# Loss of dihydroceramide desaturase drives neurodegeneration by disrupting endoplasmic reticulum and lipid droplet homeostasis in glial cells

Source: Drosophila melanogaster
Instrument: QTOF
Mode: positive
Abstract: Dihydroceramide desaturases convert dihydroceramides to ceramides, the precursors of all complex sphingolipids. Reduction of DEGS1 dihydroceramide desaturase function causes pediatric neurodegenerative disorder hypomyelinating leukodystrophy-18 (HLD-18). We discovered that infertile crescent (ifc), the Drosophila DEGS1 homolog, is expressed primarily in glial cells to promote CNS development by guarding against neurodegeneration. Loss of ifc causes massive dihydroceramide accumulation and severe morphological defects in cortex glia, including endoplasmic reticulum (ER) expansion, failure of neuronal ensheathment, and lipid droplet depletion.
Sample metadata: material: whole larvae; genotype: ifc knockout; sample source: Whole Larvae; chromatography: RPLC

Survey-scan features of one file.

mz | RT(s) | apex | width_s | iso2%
779.038 | 911 | 2.0e4 | 6 | -
1156.309 | 912 | 1.2e4 | 5 | -
1534.081 | 912 | 1.1e4 | 5 | 53
756.556 | 912 | 8.6e6 | 8 | 12
758.694 | 912 | 7.4e4 | 5 | -
500.431 | 912 | 5.8e4 | 7 | 7
1512.100 | 912 | 5.6e4 | 5 | 42
257.212 | 912 | 2.4e4 | 7 | -
465.394 | 912 | 2.0e4 | 7 | 7
814.607 | 913 | 1.7e4 | 11 | -
836.535 | 913 | 1.6e4 | 13 | -
767.545 | 913 | 9.4e3 | 7 | -
760.514 | 915 | 1.2e5 | 6 | 11
782.494 | 915 | 1.3e4 | 6 | 13
1444.036 | 917 | 1.3e4 | 6 | 38
738.528 | 917 | 1.6e4 | 6 | -
549.487 | 918 | 2.2e4 | 6 | 11
789.611 | 918 | 1.3e4 | 7 | 15
688.492 | 919 | 1.2e6 | 6 | 9
710.474 | 919 | 1.1e5 | 7 | 9
1375.975 | 919 | 2.6e4 | 5 | 35
547.472 | 919 | 2.3e4 | 6 | -
726.446 | 919 | 1.0e4 | 7 | 18
1397.956 | 919 | 9.3e3 | 5 | 36
732.455 | 919 | 8.8e3 | 13 | -
491.410 | 919 | 8.0e4 | 6 | -
526.448 | 920 | 4.9e5 | 6 | 7
283.227 | 920 | 1.0e5 | 6 | -
509.420 | 920 | 1.5e4 | 6 | 8
532.406 | 921 | 9.4e4 | 7 | -
635.512 | 921 | 3.5e4 | 6 | 9
610.541 | 921 | 1.2e4 | 7 | 12
1039.814 | 921 | 9.3e3 | 6 | 28
718.540 | 922 | 6.4e5 | 6 | 9
601.519 | 922 | 7.8e4 | 6 | 10
878.576 | 923 | 8.2e4 | 6 | 13
861.549 | 923 | 4.9e4 | 6 | 14
883.531 | 923 | 3.3e4 | 6 | 14
740.521 | 924 | 5.6e4 | 7 | 10
493.387 | 925 | 3.6e4 | 5 | 6
